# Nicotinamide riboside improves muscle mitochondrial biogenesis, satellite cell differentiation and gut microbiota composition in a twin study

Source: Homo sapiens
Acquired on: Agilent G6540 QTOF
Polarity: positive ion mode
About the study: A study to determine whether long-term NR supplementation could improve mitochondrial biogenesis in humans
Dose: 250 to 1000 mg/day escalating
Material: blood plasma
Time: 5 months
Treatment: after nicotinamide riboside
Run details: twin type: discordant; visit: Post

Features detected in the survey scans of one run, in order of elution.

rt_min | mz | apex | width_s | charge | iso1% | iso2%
3.10 | 498.314 | 4.1e2 | 3 | - | - | -
3.10 | 124.039 | 4.0e2 | 6 | - | - | -
3.11 | 197.129 | 7.0e2 | 10 | - | - | -
3.11 | 105.042 | 4.7e2 | 10 | - | - | -
3.11 | 885.543 | 4.4e2 | 5 | - | - | -
3.12 | 349.296 | 4.1e2 | 5 | - | - | -
3.13 | 125.938 | 1.3e3 | 2 | - | - | -
3.13 | 391.342 | 6.8e2 | 5 | - | - | -
3.13 | 158.964 | 6.4e2 | 13 | - | - | -
3.14 | 227.173 | 1.3e3 | 19 | - | - | -
3.14 | 86.908 | 1.3e3 | 5 | - | - | -
3.14 | 363.312 | 7.3e2 | 9 | - | - | -
3.14 | 454.372 | 5.9e2 | 9 | - | - | -
3.14 | 382.380 | 5.4e2 | 6 | - | - | -
3.15 | 195.123 | 1.7e3 | 106 | - | - | -
3.15 | 628.496 | 7.2e2 | 13 | - | - | -
3.15 | 557.449 | 4.4e2 | 5 | - | - | -
3.15 | 312.154 | 3.8e2 | 5 | - | - | -
3.16 | 114.055 | 8.1e2 | 4 | - | - | -
3.16 | 251.183 | 6.4e2 | 4 | - | - | -
3.16 | 585.478 | 4.4e2 | 10 | - | - | -
3.16 | 538.535 | 4.2e2 | 12 | - | - | -
3.17 | 239.150 | 7.8e2 | 7 | - | - | -
3.17 | 469.393 | 7.0e2 | 10 | - | - | -
3.17 | 440.387 | 4.5e2 | 9 | - | - | -
3.18 | 122.054 | 9.4e2 | 9 | - | - | -
3.18 | 223.217 | 4.6e2 | 10 | - | - | -
3.18 | 408.331 | 4.0e2 | 4 | - | - | -
3.19 | 336.314 | 1.1e3 | 12 | - | - | -
3.19 | 158.963 | 7.5e2 | 9 | - | - | -
3.19 | 213.146 | 6.2e2 | 5 | - | - | -
3.20 | 644.494 | 8.7e2 | 26 | - | - | -
3.20 | 199.179 | 5.4e2 | 5 | - | - | -
3.20 | 577.516 | 5.3e2 | 6 | - | - | -
3.20 | 243.135 | 5.0e2 | 3 | - | - | -
3.20 | 299.139 | 4.8e2 | 3 | - | - | -
3.20 | 226.107 | 4.5e2 | 4 | - | - | -
3.21 | 575.501 | 6.1e2 | 5 | - | - | -
3.21 | 80.947 | 4.8e2 | 10 | - | - | -
3.21 | 208.132 | 4.7e2 | 10 | - | - | -
3.21 | 440.384 | 4.4e2 | 3 | - | - | -
3.21 | 391.285 | 4.4e2 | 6 | - | - | -
3.21 | 195.185 | 4.3e2 | 13 | - | - | -
3.21 | 576.504 | 4.0e2 | 6 | - | - | -
3.21 | 760.580 | 3.9e2 | 7 | - | - | -
3.22 | 513.420 | 8.3e2 | 12 | - | - | -
3.22 | 157.134 | 6.1e2 | 8 | - | - | -
3.22 | 381.341 | 6.1e2 | 16 | - | - | -
3.22 | 162.126 | 5.2e2 | 10 | - | - | -
3.22 | 422.348 | 4.2e2 | 4 | - | - | -
3.23 | 144.102 | 2.6e3 | 4 | 1 | 13 | -
3.23 | 60.081 | 7.4e2 | 4 | - | - | -
3.23 | 710.206 | 5.4e2 | 6 | - | - | -
3.23 | 237.233 | 4.9e2 | 13 | - | - | -
3.24 | 385.350 | 4.6e2 | 5 | - | - | -
3.24 | 157.169 | 3.9e2 | 9 | - | - | -
3.25 | 226.157 | 9.5e2 | 6 | - | - | -
3.25 | 528.408 | 4.1e2 | 4 | - | - | -
3.25 | 206.191 | 3.9e2 | 10 | - | - | -
3.26 | 190.912 | 1.5e3 | 2 | - | - | -
3.26 | 274.874 | 9.5e2 | 3 | - | - | -
3.26 | 701.407 | 9.1e2 | 6 | 1 | 61 | -
3.26 | 266.151 | 8.1e2 | 6 | - | - | -
3.26 | 112.896 | 7.7e2 | 2 | - | - | -
3.26 | 266.222 | 6.4e2 | 7 | - | - | -
3.26 | 281.089 | 6.4e2 | 5 | - | - | -
3.26 | 557.441 | 5.6e2 | 8 | - | - | -
3.27 | 358.833 | 1.0e3 | 2 | - | - | -
3.27 | 526.755 | 9.8e2 | 3 | - | - | -
3.27 | 376.295 | 8.9e2 | 2 | - | - | -
3.27 | 230.186 | 7.8e2 | 4 | - | - | -
3.27 | 422.301 | 7.6e2 | 4 | - | - | -
3.27 | 466.290 | 7.0e2 | 6 | - | - | -
3.27 | 575.490 | 6.8e2 | 9 | - | - | -
3.27 | 610.718 | 6.7e2 | 3 | - | - | -
3.27 | 280.818 | 6.1e2 | 4 | - | - | -
3.28 | 862.600 | 6.6e2 | 3 | - | - | -
3.28 | 1032.516 | 4.1e2 | 2 | - | - | -
3.28 | 423.304 | 3.9e2 | 3 | - | - | -
3.28 | 155.117 | 3.9e2 | 7 | - | - | -
3.29 | 460.767 | 2.5e3 | 7 | - | - | -
3.29 | 156.042 | 2.2e3 | 9 | - | - | -
3.29 | 183.005 | 1.3e3 | 4 | - | - | -
3.29 | 189.053 | 1.1e3 | 4 | - | - | -
3.29 | 714.646 | 7.6e2 | 7 | - | - | -
3.30 | 1132.454 | 2.5e3 | 7 | - | - | -
3.30 | 712.649 | 2.2e3 | 7 | - | - | -
3.30 | 628.688 | 2.0e3 | 7 | - | - | -
3.30 | 1298.376 | 1.4e3 | 6 | 1 | 60 | -
3.30 | 635.408 | 5.0e2 | 10 | - | - | -
3.30 | 576.492 | 4.0e2 | 3 | - | - | -
3.30 | 277.104 | 3.9e2 | 10 | - | - | -
3.31 | 1046.494 | 2.6e3 | 7 | 1 | 37 | 100
3.31 | 1130.454 | 2.2e3 | 7 | 1 | 47 | -
3.31 | 1300.376 | 2.1e3 | 6 | 1 | 50 | 66
3.31 | 1214.414 | 1.8e3 | 7 | 1 | 59 | -
3.31 | 503.333 | 1.7e3 | 9 | 1 | 27 | -
3.31 | 1134.451 | 1.3e3 | 7 | 1 | 24 | -
3.31 | 1050.492 | 1.3e3 | 6 | 1 | 28 | -
3.31 | 445.291 | 1.2e3 | 9 | - | - | -
3.31 | 1382.339 | 9.7e2 | 6 | 1 | 91 | -
3.31 | 1467.302 | 7.7e2 | 5 | - | - | -
3.31 | 630.686 | 7.0e2 | 4 | - | - | -
3.31 | 1006.516 | 6.2e2 | 6 | - | - | -
3.31 | 460.310 | 5.1e2 | 10 | - | - | -
3.31 | 1260.383 | 4.5e2 | 3 | - | - | -
3.31 | 920.553 | 4.4e2 | 6 | - | - | -
3.31 | 1088.472 | 4.2e2 | 3 | - | - | -
3.31 | 1256.402 | 3.9e2 | 4 | - | - | -
3.32 | 1468.297 | 1.9e3 | 6 | 1 | 43 | -
3.32 | 1384.336 | 1.7e3 | 6 | 1 | 54 | -
3.32 | 1552.257 | 1.3e3 | 6 | - | - | -
3.32 | 489.316 | 1.1e3 | 7 | - | - | -
3.32 | 1089.473 | 9.7e2 | 6 | 1 | 103 | 71
3.32 | 1257.395 | 7.8e2 | 4 | 1 | 94 | -
3.32 | 416.284 | 7.3e2 | 7 | - | - | -
3.32 | 881.575 | 7.2e2 | 6 | - | - | -
3.32 | 1341.357 | 7.1e2 | 6 | 1 | 116 | -
3.32 | 1174.437 | 6.9e2 | 6 | - | - | -
3.32 | 679.433 | 5.3e2 | 7 | - | - | -
3.32 | 1510.275 | 5.2e2 | 6 | 1 | 124 | -
3.32 | 233.079 | 4.9e2 | 4 | - | - | -
3.32 | 1387.333 | 4.5e2 | 5 | 1 | 86 | -
3.32 | 1004.514 | 4.5e2 | 4 | - | - | -
3.32 | 1007.506 | 3.9e2 | 4 | - | - | -
3.33 | 1216.415 | 2.5e3 | 7 | - | - | -
3.33 | 429.297 | 1.4e3 | 9 | 1 | 37 | -
3.33 | 547.357 | 1.4e3 | 4 | 1 | 42 | -
3.33 | 473.321 | 1.2e3 | 9 | - | - | -
3.33 | 1218.416 | 1.1e3 | 6 | - | - | -
3.33 | 882.570 | 9.9e2 | 7 | - | - | -
3.33 | 1550.260 | 9.0e2 | 6 | - | - | -
3.33 | 517.347 | 8.0e2 | 4 | 1 | 44 | -
3.33 | 294.842 | 7.6e2 | 6 | - | - | -
3.33 | 798.606 | 7.3e2 | 7 | - | - | -
3.33 | 921.551 | 7.3e2 | 5 | 1 | 72 | 57
3.33 | 711.653 | 4.5e2 | 7 | - | - | -
3.33 | 1258.897 | 4.5e2 | 4 | 2 | 175 | -
3.33 | 603.515 | 4.1e2 | 6 | - | - | -
3.33 | 53.620 | 3.9e2 | 4 | - | - | -
3.33 | 1593.239 | 3.9e2 | 6 | - | - | -
3.34 | 459.307 | 2.3e3 | 9 | - | - | -
3.34 | 385.270 | 1.2e3 | 9 | - | - | -
3.34 | 546.724 | 1.1e3 | 7 | - | - | -
3.34 | 376.805 | 8.9e2 | 7 | - | - | -
3.34 | 1425.317 | 6.1e2 | 5 | 1 | 106 | -
3.34 | 462.764 | 6.1e2 | 7 | - | - | -
3.34 | 577.365 | 4.5e2 | 8 | - | - | -
3.35 | 415.281 | 2.1e3 | 9 | - | - | -
3.35 | 1470.295 | 1.2e3 | 6 | - | - | -
3.35 | 1466.297 | 1.2e3 | 6 | - | - | -
3.35 | 591.385 | 1.1e3 | 9 | 1 | 38 | -
3.35 | 533.343 | 1.1e3 | 7 | - | - | -
3.35 | 561.373 | 1.1e3 | 7 | - | - | -
3.35 | 401.266 | 1.0e3 | 8 | - | - | -
3.35 | 1005.516 | 7.4e2 | 6 | - | - | -
3.35 | 1553.258 | 6.4e2 | 5 | 1 | 146 | -
3.35 | 1595.242 | 5.5e2 | 6 | 1 | 64 | -
3.35 | 1343.357 | 5.4e2 | 6 | 1 | 58 | 40
3.35 | 1509.277 | 5.3e2 | 6 | - | - | -
3.35 | 459.773 | 4.7e2 | 4 | - | - | -
3.35 | 1172.434 | 4.5e2 | 6 | - | - | -
3.35 | 1090.974 | 4.2e2 | 6 | 2 | 163 | -
3.35 | 545.731 | 4.2e2 | 5 | - | - | -
3.35 | 461.297 | 3.9e2 | 6 | - | - | -
3.36 | 796.611 | 2.6e3 | 7 | - | - | -
3.36 | 1386.336 | 1.2e3 | 6 | - | - | -
3.36 | 547.361 | 1.0e3 | 6 | - | - | -
3.36 | 1217.415 | 9.9e2 | 6 | - | - | -
3.36 | 1173.435 | 9.6e2 | 6 | - | - | -
3.36 | 1133.455 | 8.7e2 | 6 | - | - | -
3.36 | 1175.436 | 6.2e2 | 6 | 1 | 59 | -
3.36 | 1551.257 | 5.8e2 | 6 | - | - | -
3.36 | 1512.278 | 4.4e2 | 5 | - | - | -
3.36 | 1052.495 | 4.4e2 | 4 | - | - | -
3.36 | 837.591 | 4.0e2 | 6 | - | - | -
3.36 | 1472.298 | 4.0e2 | 6 | - | - | -
3.37 | 880.571 | 2.6e3 | 7 | - | - | -
3.37 | 80.993 | 1.6e3 | 9 | - | - | -
3.37 | 371.255 | 1.4e3 | 10 | 1 | 32 | -
3.37 | 196.074 | 1.4e3 | 4 | - | - | -
3.37 | 446.293 | 5.5e2 | 4 | - | - | -
3.37 | 129.102 | 4.8e2 | 4 | - | - | -
3.37 | 461.311 | 4.6e2 | 6 | - | - | -
3.39 | 280.817 | 2.6e3 | 2 | - | - | -
3.39 | 357.239 | 7.7e2 | 9 | - | - | -
3.40 | 422.302 | 8.4e2 | 2 | - | - | -
3.40 | 233.079 | 6.1e2 | 2 | - | - | -
3.40 | 322.284 | 6.0e2 | 4 | - | - | -
3.40 | 308.296 | 5.1e2 | 4 | - | - | -
3.41 | 198.128 | 1.5e3 | 4 | - | - | -
3.41 | 139.123 | 1.1e3 | 4 | - | - | -
3.41 | 920.361 | 9.7e2 | 3 | - | - | -
3.41 | 926.353 | 8.3e2 | 5 | - | - | -
3.41 | 970.208 | 4.9e2 | 4 | - | - | -
3.41 | 316.319 | 4.1e2 | 4 | - | - | -
3.42 | 1006.077 | 2.3e3 | 4 | - | - | -
3.42 | 376.297 | 2.1e3 | 3 | - | - | -
3.42 | 840.641 | 1.5e3 | 2 | - | - | -
3.42 | 819.710 | 1.4e3 | 2 | - | - | -
